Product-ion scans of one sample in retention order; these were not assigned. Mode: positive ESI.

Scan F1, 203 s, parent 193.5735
# peak_mz,INTENSITY
95.0502,14
105.0755,13
107.0510,23
112.0421,15
119.0033,15
135.0424,47
145.0322,21
149.0610,17
154.0324,82
159.1106,13
167.0884,18
173.0609,44
174.0546,20
182.0656,100

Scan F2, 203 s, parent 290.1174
# peak_mz,INTENSITY
233.0476,18
234.0514,3
236.0560,100
237.0627,2
242.0528,29
243.0576,4
262.0854,14
263.0832,2
271.0905,19
282.0933,4
290.1169,27

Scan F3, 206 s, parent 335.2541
# peak_mz,INTENSITY
100.1122,33
114.1289,100
115.1307,7
145.1024,8
158.0897,7
175.1178,20
185.1048,12
187.1483,6
199.1786,23
227.1764,18
269.1550,6
287.2001,8
288.1972,10
302.2202,17

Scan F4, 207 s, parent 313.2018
# peak_mz,INTENSITY
96.0832,8
100.1132,62
101.1156,9
146.1184,100
178.1591,8
188.1416,12
190.0509,13
200.1448,19
254.1206,14
263.1176,10
291.1124,13
309.1243,43
310.1253,15
311.1838,12

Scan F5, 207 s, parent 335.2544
# peak_mz,INTENSITY
100.1152,48
114.1292,100
115.1338,10
156.1002,9
175.1202,43
185.1036,26
185.1333,12
199.1798,22
227.1715,17
229.1617,9
241.1549,9
277.1790,21
287.2000,15
319.2217,12

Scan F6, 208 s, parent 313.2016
# peak_mz,INTENSITY
100.1136,81
146.1172,100
147.1236,12
160.1109,11
178.1593,12
180.0900,12
185.0719,16
188.1434,24
190.0507,15
200.1454,25
213.0650,19
254.1195,10
291.1092,19
309.1216,39

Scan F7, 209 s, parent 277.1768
# peak_mz,INTENSITY
105.0683,4
123.0501,5
131.0849,3
137.0255,4
149.0295,4
157.1022,3
159.1171,7
166.0500,41
178.0509,82
197.1299,4
202.0957,3
229.1595,3
234.1123,49
277.1767,100

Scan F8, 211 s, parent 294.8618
# peak_mz,INTENSITY
102.0948,16
119.0888,8
123.1208,21
145.0514,13
159.0679,13
187.1478,10
202.1076,53
216.1230,24
233.1535,11
236.0557,35
245.1408,7
251.1429,8
293.1256,100
293.1753,23

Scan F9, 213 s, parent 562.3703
# peak_mz,INTENSITY
100.1130,55
114.1292,64
120.0824,25
175.1202,32
178.0494,42
185.1041,26
233.1642,37
234.1135,66
261.1600,24
285.2006,30
293.1237,17
293.1671,17
388.2586,36
562.3697,100

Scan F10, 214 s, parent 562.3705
# peak_mz,INTENSITY
114.1291,21
120.0798,9
178.0498,28
185.1022,8
233.1716,12
234.1134,100
235.1164,33
268.0929,17
280.1190,43
281.1240,14
302.2243,8
388.2656,12
560.2205,8
562.3737,20

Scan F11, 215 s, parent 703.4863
# peak_mz,INTENSITY
114.1293,39
175.1184,15
268.0988,13
289.1884,29
336.0818,37
377.1919,23
387.1725,14
389.1542,13
389.1933,10
391.2078,34
402.2754,66
403.2793,13
529.3685,17
703.4916,100

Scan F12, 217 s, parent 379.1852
# peak_mz,INTENSITY
166.0513,15
178.0496,25
220.0961,100
221.0988,12
234.1123,46
235.1200,4
377.1892,5

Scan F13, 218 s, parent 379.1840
# peak_mz,INTENSITY
102.0931,6
137.0988,5
166.0527,10
178.0491,32
204.0581,6
220.0635,13
220.0959,100
221.0993,21
222.0746,17
232.0612,37
232.1013,6
234.1114,22
269.1524,8
377.2208,5

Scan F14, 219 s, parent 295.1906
# peak_mz,INTENSITY
102.0934,23
103.1002,12
123.1225,25
145.0504,46
147.0814,19
176.0903,12
202.1054,100
203.1079,16
216.1213,45
229.1557,32
245.1523,15
273.0450,14
293.1286,14
293.1760,31

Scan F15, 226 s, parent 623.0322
# peak_mz,INTENSITY
289.9431,7
331.9517,13
351.9581,9
393.9695,23
413.9777,17
415.9715,14
455.9865,22
457.9837,7
475.9926,26
477.9892,36
540.0059,100
541.0089,11
558.0158,33
623.0307,88

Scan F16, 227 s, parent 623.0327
# peak_mz,INTENSITY
289.9417,8
331.9523,11
351.9586,8
353.9560,5
393.9694,23
413.9749,16
415.9715,14
455.9869,21
475.9933,25
477.9884,39
540.0059,100
541.0072,11
558.0153,36
623.0318,90

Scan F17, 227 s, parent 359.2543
# peak_mz,INTENSITY
100.1137,35
114.1289,100
115.1322,12
120.0817,23
128.1078,5
157.1017,4
175.1195,3
189.1340,13
199.1179,9
233.1631,25
234.1674,4
261.1571,6
299.2077,5
316.2300,9

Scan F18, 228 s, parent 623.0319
# peak_mz,INTENSITY
289.9428,8
331.9539,12
351.9588,9
393.9702,23
413.9743,13
415.9723,15
455.9860,22
457.9835,7
475.9937,23
477.9896,41
540.0059,100
541.0076,13
558.0165,32
623.0316,88

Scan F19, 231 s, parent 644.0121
# peak_mz,INTENSITY
277.1428,12
295.1444,7
296.1492,5
303.1179,36
347.1532,5
387.1714,9
389.1904,31
390.2037,12
391.2068,100
392.2115,23
407.2000,10
602.0043,5
622.0311,5
644.0063,11

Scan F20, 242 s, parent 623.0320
# peak_mz,INTENSITY
213.1232,42
268.0959,40
296.0914,11
331.9526,12
393.9688,23
413.9746,15
415.9714,18
455.9862,23
475.9926,24
477.9882,39
540.0054,100
541.0071,13
558.0155,33
623.0311,95

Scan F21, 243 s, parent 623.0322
# peak_mz,INTENSITY
213.1237,33
268.0959,31
331.9536,12
351.9579,9
393.9690,22
413.9767,14
415.9716,14
455.9863,18
475.9925,24
477.9884,40
540.0049,100
541.0076,12
558.0155,33
623.0314,87

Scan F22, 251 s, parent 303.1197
# peak_mz,INTENSITY
121.1041,8
131.0881,11
133.1023,13
145.1040,9
167.1154,8
172.1212,8
173.1348,12
175.0759,13
175.1101,17
201.1321,8
202.1647,8
215.1475,8
257.1952,9
303.1182,100

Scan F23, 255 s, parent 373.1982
# peak_mz,INTENSITY
123.1162,15
128.0665,8
129.0682,7
147.0886,7
201.1199,7
201.1640,7
211.1465,7
247.9515,8
273.1864,7
281.1163,8
355.0843,7
355.2122,10
371.1818,14
373.1956,100

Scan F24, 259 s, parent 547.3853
# peak_mz,INTENSITY
114.1286,100
115.1316,9
128.1452,10
146.1197,3
184.0746,3
261.1956,6
263.1275,2
289.1893,20
290.1970,4
304.2153,2
402.2715,7
494.0026,3
544.2898,2
545.3090,5

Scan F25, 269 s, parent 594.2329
# peak_mz,INTENSITY
175.0763,19
199.1113,17
203.0708,35
203.1055,8
217.1250,20
218.1266,12
221.0805,71
222.0861,10
235.1330,18
245.1160,41
263.1263,25
268.0960,100
269.0985,23
281.1396,9

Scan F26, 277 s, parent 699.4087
# peak_mz,INTENSITY
281.1341,4
345.1748,3
351.2118,10
357.1965,2
359.1699,3
360.1838,2
361.1988,100
362.2009,19
362.2370,10
363.2452,2
375.2115,2
499.1832,3
697.3143,2
699.4068,3

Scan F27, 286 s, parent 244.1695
# peak_mz,INTENSITY
144.0958,2
156.9993,2
159.0675,25
160.0711,9
172.0804,9
172.1348,2
173.0771,3
176.0326,2
176.0699,2
186.0885,2
189.0388,3
204.0706,2
219.1369,4
244.1678,100

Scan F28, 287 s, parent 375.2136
# peak_mz,INTENSITY
105.0673,11
109.1013,9
133.1017,8
163.1115,9
195.1144,9
202.1118,12
219.1778,9
229.9657,7
299.1528,10
331.2116,9
332.2166,8
373.1978,19
373.2326,8
375.2110,100

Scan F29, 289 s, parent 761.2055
# peak_mz,INTENSITY
178.0634,100
179.0663,9
194.0763,13
203.0768,10
217.1200,16
231.0134,68
232.0173,10
248.0552,9
251.0661,49
262.0936,12
263.0997,13
531.1891,19
668.2599,20
669.2654,11

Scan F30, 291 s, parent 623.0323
# peak_mz,INTENSITY
289.9412,7
331.9531,10
351.9576,9
393.9694,24
413.9762,16
415.9712,15
455.9877,19
457.9851,6
475.9932,20
477.9873,37
540.0056,100
541.0074,10
558.0162,34
623.0318,90

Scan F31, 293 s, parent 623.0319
# peak_mz,INTENSITY
289.9436,7
331.9519,11
351.9594,10
393.9689,21
413.9772,16
415.9714,16
455.9861,19
457.9822,5
475.9925,22
477.9883,40
540.0059,100
541.0060,13
558.0161,32
623.0314,96

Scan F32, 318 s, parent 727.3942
# peak_mz,INTENSITY
217.0741,25
229.0734,54
231.0896,18
241.0715,15
245.0718,18
247.0853,100
255.0905,21
257.0709,22
257.1079,19
259.0847,57
271.0840,16
273.1022,28
283.0841,32
285.1022,15

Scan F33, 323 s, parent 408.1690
# peak_mz,INTENSITY
121.0293,25
149.0607,100
150.0640,24
167.0714,13
217.0830,27
235.0939,7
241.0352,5
259.0142,5
259.0475,44
277.0577,6
287.0784,20
297.1019,16
315.1095,59
316.1169,8

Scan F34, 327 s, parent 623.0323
# peak_mz,INTENSITY
289.9432,6
331.9547,9
351.9587,8
393.9699,22
413.9764,12
415.9726,13
455.9880,21
457.9833,6
475.9935,21
477.9882,36
540.0057,100
541.0066,12
558.0165,31
623.0320,91

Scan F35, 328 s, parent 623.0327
# peak_mz,INTENSITY
289.9423,9
331.9522,11
351.9579,7
393.9694,20
413.9755,14
415.9704,14
455.9860,19
457.9826,8
475.9929,24
477.9883,41
540.0057,100
541.0071,12
558.0164,36
623.0314,97

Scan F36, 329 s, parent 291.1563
# peak_mz,INTENSITY
107.0538,9
129.0712,9
147.0771,8
149.0599,16
163.1081,10
171.1154,9
175.1104,15
191.1434,8
201.1302,9
201.1705,8
203.0847,9
205.1223,10
229.0756,10
291.1537,100

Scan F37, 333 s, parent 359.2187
# peak_mz,INTENSITY
185.1543,4
186.0840,5
195.2421,7
230.1626,4
237.0167,5
257.0963,5
273.1755,4
326.0777,9
327.0822,5
329.0649,100
330.0746,11
344.0824,7
349.1968,6
357.1629,5

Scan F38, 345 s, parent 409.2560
# peak_mz,INTENSITY
107.0545,6
147.0787,6
169.0460,14
183.0624,6
209.1210,6
211.0881,7
225.1103,6
226.1210,9
263.1688,7
280.1668,23
281.1709,8
321.1675,100
322.1712,18
397.2226,20

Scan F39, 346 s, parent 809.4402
# peak_mz,INTENSITY
184.0702,7
256.1320,11
257.1134,100
258.1131,10
284.1590,7
328.1880,7
356.1809,68
357.1821,9
369.2091,7
370.1954,9
441.2301,27
442.2350,14
455.2466,8
499.3242,7

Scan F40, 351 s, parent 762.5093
# peak_mz,INTENSITY
182.1144,1
184.0705,1
281.1375,1
313.2810,1
395.2664,1
447.2888,1
467.1946,1
495.2948,1
508.3406,1
532.3210,1
575.5059,1
579.3809,1
617.4034,1
762.5103,100

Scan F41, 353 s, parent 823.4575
# peak_mz,INTENSITY
102.0564,6
142.0877,6
257.1122,74
258.1164,9
271.1288,97
272.1303,11
284.1611,17
342.2008,18
356.1834,7
369.2120,26
370.1971,100
371.1991,23
455.2482,57
456.2531,16

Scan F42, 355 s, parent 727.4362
# peak_mz,INTENSITY
201.1602,43
215.1750,25
257.1135,100
258.1154,14
342.2027,15
356.1811,54
369.2109,21
370.1980,90
371.1990,18
441.2339,43
455.2496,74
456.2525,19
631.4145,50
645.4323,26

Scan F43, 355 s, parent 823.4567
# peak_mz,INTENSITY
128.0724,6
257.1130,90
258.1169,11
266.1494,4
270.1449,12
271.1312,5
284.1595,14
342.2028,19
369.2125,20
370.1958,100
371.2015,19
454.2661,5
455.2489,58
456.2536,13

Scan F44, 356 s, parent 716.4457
# peak_mz,INTENSITY
201.1596,22
257.1123,100
258.1158,12
284.1603,23
324.2267,33
342.2021,14
369.2116,60
370.1974,93
371.2002,18
409.2797,53
410.2837,13
455.2492,79
456.2523,20
692.4334,14

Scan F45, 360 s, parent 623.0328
# peak_mz,INTENSITY
211.1447,10
289.9432,8
324.2297,11
331.9551,11
393.9709,25
413.9782,16
415.9722,14
455.9863,23
475.9934,25
477.9884,40
540.0062,100
541.0074,11
558.0157,36
623.0334,95

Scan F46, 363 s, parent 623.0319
# peak_mz,INTENSITY
183.1496,11
211.1441,28
324.2279,38
393.9701,22
409.2803,12
413.9756,13
415.9717,14
455.9868,20
475.9940,21
477.9891,38
540.0057,90
541.0102,11
558.0157,32
623.0332,100

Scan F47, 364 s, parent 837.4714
# peak_mz,INTENSITY
142.0874,12
257.1143,7
270.1447,5
271.1285,100
272.1314,14
284.1597,15
356.2170,12
369.2130,15
370.2023,7
383.2289,5
384.2121,70
385.2143,18
469.2662,45
470.2682,11

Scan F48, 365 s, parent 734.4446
# peak_mz,INTENSITY
215.1755,41
257.1125,68
271.1291,21
342.2026,15
369.2125,15
370.1967,100
371.2001,21
384.2139,18
455.2494,95
456.2528,22
469.2654,17
631.4186,13
645.4307,53
646.4363,23

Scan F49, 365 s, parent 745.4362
# peak_mz,INTENSITY
215.1738,5
270.1429,4
370.1968,3
383.2274,3
468.2794,3
515.3066,5
515.8081,3
617.3821,5
617.8862,3
742.4274,28
742.9286,26
743.4348,15
743.9317,6
745.4366,100

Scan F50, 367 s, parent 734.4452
# peak_mz,INTENSITY
215.1754,49
257.1133,100
270.1440,23
271.1294,22
342.2035,15
369.2142,30
370.1959,95
371.1978,15
383.2275,18
384.2271,12
455.2498,95
456.2528,31
645.4316,47
646.4280,17

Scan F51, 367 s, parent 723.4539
# peak_mz,INTENSITY
215.1758,27
257.1127,92
271.1284,16
281.1348,20
284.1599,22
324.2274,40
369.2128,51
370.1967,100
371.2003,23
409.2805,58
410.2846,14
411.2704,31
455.2493,76
456.2519,20

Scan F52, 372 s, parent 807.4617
# peak_mz,INTENSITY
128.0719,10
169.0998,5
207.0994,36
208.1036,5
257.1137,100
258.1162,16
268.1653,23
335.2192,10
342.2011,22
353.2180,15
370.1968,96
371.1989,21
455.2492,57
456.2539,13

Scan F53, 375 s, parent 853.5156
# peak_mz,INTENSITY
256.1297,19
296.1964,23
355.1973,45
381.2489,32
440.2501,74
441.2517,18
442.2634,15
509.3067,17
612.4067,100
613.4086,33
653.3609,56
654.3635,19
724.3984,20
809.4501,32

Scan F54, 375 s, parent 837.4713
# peak_mz,INTENSITY
142.0869,13
185.0929,6
257.1128,7
266.1519,6
271.1280,100
272.1322,14
284.1574,7
328.1855,6
356.2193,14
369.2115,14
384.2104,81
385.2139,11
469.2659,34
470.2684,12

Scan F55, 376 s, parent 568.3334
# peak_mz,INTENSITY
102.0568,9
114.0933,9
142.0876,34
143.0894,4
185.1647,2
197.1284,3
215.1386,7
243.1333,8
271.1281,100
272.1311,14
356.2192,5
357.2205,3
384.2131,29
385.2149,5

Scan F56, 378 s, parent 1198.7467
# peak_mz,INTENSITY
257.1265,3
317.2065,2
335.2191,2
339.1952,2
359.1951,3
385.2257,2
460.2167,2
560.2903,2
567.3433,2
611.3591,3
726.3633,3
1195.7445,5
1196.7219,3
1198.7522,100

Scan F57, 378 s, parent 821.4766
# peak_mz,INTENSITY
102.0566,3
142.0871,10
169.0972,5
257.1123,4
268.1653,18
271.1280,100
272.1321,13
328.1860,4
353.2180,15
356.2160,13
384.2114,77
385.2133,15
469.2649,49
470.2674,13

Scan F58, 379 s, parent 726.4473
# peak_mz,INTENSITY
142.0862,9
201.1602,31
257.1145,9
271.1278,100
272.1312,11
353.2176,16
370.1957,16
384.2127,90
385.2141,21
455.2511,15
469.2643,82
470.2682,22
631.4138,61
632.4182,25

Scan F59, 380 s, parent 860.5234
# peak_mz,INTENSITY
184.0735,19
256.1284,21
355.1970,54
381.2474,33
440.2495,100
441.2522,24
442.2632,22
568.3080,19
612.4073,89
613.4098,31
667.3773,65
668.3782,24
738.4144,20
823.4662,22

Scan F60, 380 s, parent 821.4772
# peak_mz,INTENSITY
142.0865,12
169.0960,4
257.1121,11
268.1640,19
271.1280,100
272.1317,15
353.2157,15
356.2177,11
370.1964,13
384.2116,73
385.2142,13
455.2508,6
469.2657,43
470.2658,10

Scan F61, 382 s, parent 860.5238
# peak_mz,INTENSITY
256.1282,18
296.1956,21
355.1972,35
381.2487,31
440.2491,71
441.2509,16
442.2629,14
509.3076,18
626.4230,100
627.4263,35
653.3615,54
654.3642,19
724.4003,23
809.4536,34

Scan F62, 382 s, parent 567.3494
# peak_mz,INTENSITY
101.0722,13
114.0935,12
142.0864,23
197.1279,3
214.1548,9
224.1413,2
242.1499,9
270.1443,100
271.1469,18
341.2215,4
355.2296,2
383.2276,23
384.2292,5
482.3019,4

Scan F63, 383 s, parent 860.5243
# peak_mz,INTENSITY
256.1291,34
296.1957,39
355.1981,90
381.2494,54
440.2493,82
442.2660,24
454.2655,70
509.3077,32
612.4084,64
626.4242,100
627.4240,35
653.3630,56
667.3818,28
809.4515,30

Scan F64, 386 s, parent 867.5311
# peak_mz,INTENSITY
296.1973,21
355.1969,48
381.2483,31
440.2495,83
441.2516,22
442.2639,19
509.3076,20
568.3076,17
626.4232,100
627.4254,35
667.3771,69
668.3804,24
738.4133,19
823.4677,28

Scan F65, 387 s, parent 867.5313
# peak_mz,INTENSITY
256.1292,21
296.1963,19
355.1966,53
381.2491,32
440.2490,86
441.2521,22
442.2638,19
509.3075,21
626.4222,100
627.4258,35
667.3770,68
668.3801,24
738.4160,20
823.4700,30

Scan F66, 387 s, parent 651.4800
# peak_mz,INTENSITY
166.0972,8
177.1248,65
178.1285,7
195.0988,7
195.1360,12
207.0992,5
221.1141,3
247.0858,2
319.2237,10
320.2282,3
337.2334,100
338.2375,19
339.2397,3

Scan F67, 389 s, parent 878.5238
# peak_mz,INTENSITY
184.0735,100
256.1270,11
296.1955,18
355.1957,23
440.2484,36
441.2508,11
454.2619,18
634.3897,18
648.4059,45
649.4106,25
667.3822,23
668.3842,10
823.4681,10
875.0234,8

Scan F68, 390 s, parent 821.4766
# peak_mz,INTENSITY
142.0869,10
169.0970,7
257.1120,4
268.1658,18
269.1697,4
271.1288,100
272.1329,14
353.2174,17
356.2171,12
370.1974,4
384.2128,82
385.2155,19
469.2653,53
470.2681,14

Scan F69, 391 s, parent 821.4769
# peak_mz,INTENSITY
142.0882,11
169.0982,11
234.1463,13
257.1129,17
268.1635,26
271.1296,100
353.2168,15
356.2188,15
370.1989,11
384.2125,89
385.2181,18
469.2663,47
470.2710,16
483.3113,16

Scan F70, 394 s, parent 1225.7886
# peak_mz,INTENSITY
183.1042,12
197.1239,11
205.1213,9
217.0761,9
242.1533,16
279.1635,9
371.2037,8
469.2750,23
481.2943,8
542.3465,8
558.2778,10
573.2643,8
651.3789,8
1225.7924,100

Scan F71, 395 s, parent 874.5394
# peak_mz,INTENSITY
256.1288,24
296.1956,19
355.1967,57
381.2480,24
442.2657,14
454.2662,100
455.2679,25
582.3238,13
626.4227,72
627.4240,27
681.3947,50
682.3975,16
752.4333,14
837.4855,15

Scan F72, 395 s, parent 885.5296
# peak_mz,INTENSITY
184.0722,81
211.1454,13
256.1290,29
296.1970,29
355.1983,70
356.2006,16
454.2680,100
455.2702,21
626.4194,14
648.4028,95
649.4078,36
681.3909,44
682.3997,18
837.4824,15

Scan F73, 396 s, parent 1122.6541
# peak_mz,INTENSITY
327.2016,9
355.1983,38
369.2109,11
440.2448,8
454.2665,100
455.2692,45
582.3204,21
583.3314,8
681.3908,60
682.3926,35
752.4349,26
753.4362,10
837.4791,26
838.4810,12

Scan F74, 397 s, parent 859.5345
# peak_mz,INTENSITY
184.0744,56
256.1289,26
296.1937,31
355.1975,61
381.2503,54
426.2723,23
440.2487,41
454.2638,62
509.3073,25
626.4233,100
627.4269,39
667.3763,49
823.4731,21
824.4794,19

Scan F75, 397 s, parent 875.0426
# peak_mz,INTENSITY
184.0742,84
256.1293,34
296.1925,23
355.1956,66
356.1999,17
381.2508,39
440.2440,20
454.2648,100
455.2655,22
509.3111,19
626.4237,84
627.4245,35
681.3898,46
682.3986,17

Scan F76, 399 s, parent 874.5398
# peak_mz,INTENSITY
184.0740,50
256.1279,49
296.1943,25
355.1971,35
369.2108,55
381.2503,42
440.2495,25
454.2679,100
612.4006,22
626.4261,81
627.4316,32
640.4352,27
681.3940,51
682.3996,25

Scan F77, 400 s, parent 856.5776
# peak_mz,INTENSITY
175.1123,30
236.1474,100
256.1312,26
296.1965,23
355.1958,40
381.2504,23
402.2460,33
416.2589,25
440.2494,27
494.3495,22
496.3568,24
512.3613,49
676.4644,28
678.4509,24

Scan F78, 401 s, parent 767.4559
# peak_mz,INTENSITY
207.0992,42
263.1215,25
333.2029,38
335.1475,34
349.1646,24
389.2305,34
447.2352,46
461.2554,43
467.3152,70
519.2553,70
573.3399,75
607.3456,60
679.3672,25
767.4514,100

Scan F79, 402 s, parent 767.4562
# peak_mz,INTENSITY
207.0970,30
263.1252,51
335.1448,28
389.2331,26
445.2551,38
447.2339,94
448.2400,30
461.2500,100
462.2545,34
573.3382,66
607.3493,73
608.3455,30
621.3626,34
767.4573,56

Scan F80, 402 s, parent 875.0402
# peak_mz,INTENSITY
184.0734,28
270.1447,21
296.1974,20
369.2148,52
381.2499,34
442.2671,20
454.2643,100
455.2693,23
509.3075,17
626.4235,89
627.4308,26
681.3939,53
682.3962,17
837.4857,17

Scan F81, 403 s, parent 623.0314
# peak_mz,INTENSITY
289.9431,8
331.9530,12
351.9583,11
393.9701,23
413.9751,13
415.9728,16
455.9864,18
457.9844,9
475.9931,24
477.9893,38
540.0056,100
541.0096,13
558.0175,30
623.0324,83

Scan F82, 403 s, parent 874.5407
# peak_mz,INTENSITY
184.0741,48
270.1440,22
296.1964,38
369.2136,54
381.2478,26
454.2656,100
455.2715,23
468.2811,29
509.3084,26
626.4235,79
627.4296,23
681.3910,58
682.3962,20
837.4937,19

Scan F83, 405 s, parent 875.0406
# peak_mz,INTENSITY
184.0728,100
270.1403,24
296.1982,32
369.2126,50
381.2509,24
454.2650,15
468.2831,88
469.2847,14
483.3073,31
509.3096,22
612.4128,18
626.4222,32
627.4318,17
681.3883,19

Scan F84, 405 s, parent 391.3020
# peak_mz,INTENSITY
107.0829,12
143.0894,13
173.1008,11
175.1077,13
183.1164,13
209.1340,18
215.1440,20
223.1369,15
227.1438,100
247.1502,17
248.1540,15
265.1508,13
303.2097,15
374.2895,11

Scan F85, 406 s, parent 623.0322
# peak_mz,INTENSITY
331.9529,9
351.9606,10
393.9716,22
395.9676,7
413.9759,16
415.9714,16
455.9860,22
457.9830,6
475.9932,23
477.9893,41
540.0062,100
541.0114,11
558.0151,34
623.0336,97

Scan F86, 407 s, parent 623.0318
# peak_mz,INTENSITY
289.9427,7
331.9536,14
351.9581,9
393.9699,26
413.9777,15
415.9729,14
455.9868,21
457.9811,7
475.9942,24
477.9885,40
540.0067,100
541.0097,13
558.0156,36
623.0327,93

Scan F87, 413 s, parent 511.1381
# peak_mz,INTENSITY
396.0822,2
423.0867,100
424.0916,27
425.0949,8
465.0943,4
466.0986,3
467.1111,95
468.1140,31
469.1144,3
508.5776,4
509.2822,2
509.5844,4
511.1393,14

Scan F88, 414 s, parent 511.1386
# peak_mz,INTENSITY
396.0620,3
423.0858,100
424.0893,29
425.0977,9
467.1117,97
468.1174,23
469.1229,6
508.5845,8
509.5907,4
511.1359,16

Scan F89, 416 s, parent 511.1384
# peak_mz,INTENSITY
133.0858,5
140.0706,7
235.1008,5
423.0860,100
424.0884,27
425.0900,8
426.1012,9
467.1105,65
468.1097,16
469.1314,6
469.3289,5
508.5790,34
509.5757,14
511.1317,23

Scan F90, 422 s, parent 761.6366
# peak_mz,INTENSITY
184.0727,6
233.1776,5
262.1770,100
263.1807,17
264.1837,4
284.3276,8
291.2273,4
363.1761,7
374.3049,4
392.3171,38
393.3219,9
477.3429,4
500.3888,4
575.5025,6

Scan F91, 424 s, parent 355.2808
# peak_mz,INTENSITY
100.1133,5
284.3320,2
296.3309,59
297.3347,14
311.2914,4
336.3627,2
338.3759,100
339.3802,16
355.2799,76

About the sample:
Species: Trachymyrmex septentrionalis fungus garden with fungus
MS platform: maXis
Strain: JKS1884
Extract: dichloromethane-methanol 2:1
Material: fungus garden
Method: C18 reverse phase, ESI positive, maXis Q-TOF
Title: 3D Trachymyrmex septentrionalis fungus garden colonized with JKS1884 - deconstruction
